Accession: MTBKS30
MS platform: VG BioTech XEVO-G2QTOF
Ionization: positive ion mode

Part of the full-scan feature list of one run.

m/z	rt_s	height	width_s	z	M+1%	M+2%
97.969	33	8.3e1	2	-	-	-
110.005	43	6.3e1	3	-	-	-
122.924	49	1.8e3	3	-	-	-
206.885	49	1.0e3	3	-	-	-
382.090	58	2.4e2	4	-	-	-
162.021	69	9.7e1	2	-	-	-
179.051	70	1.6e2	1	-	-	-
233.062	70	5.6e1	5	-	-	-
162.017	73	5.7e1	3	-	-	-
179.049	73	1.1e2	2	-	-	-
76.019	76	2.7e1	3	-	-	-
144.006	82	1.0e2	3	-	-	-
233.050	83	8.0e1	3	-	-	-
84.044	84	1.3e2	3	-	-	-
130.048	84	1.2e2	4	-	-	-
179.048	84	7.2e2	4	-	-	-
162.022	84	5.4e2	2	-	-	-
130.052	84	1.7e2	3	-	-	-
308.090	84	7.0e2	5	1	11	-
116.017	84	1.4e2	4	-	-	-
233.058	84	3.7e2	2	-	-	-
144.010	84	8.1e1	4	-	-	-
76.021	85	1.2e2	2	-	-	-
130.045	86	4.1e1	7	-	-	-
162.020	86	2.8e2	2	-	-	-
142.117	105	1.1e2	2	-	-	-
132.102	111	1.3e2	5	-	-	-
86.097	111	2.7e2	4	-	-	-
86.094	113	2.4e2	3	-	-	-
89.037	120	1.4e2	4	-	-	-
135.047	120	1.1e2	3	-	-	-
145.029	121	2.3e2	3	-	-	-
117.033	121	1.2e2	4	-	-	-
163.038	130	1.2e2	2	-	-	-
166.086	137	2.8e2	2	-	-	-
120.080	137	8.6e2	3	1	8	-
517.125	147	1.8e2	6	-	-	-
279.068	147	4.9e1	3	-	-	-
273.056	148	2.8e2	5	-	-	-
500.126	148	9.6e1	4	-	-	-
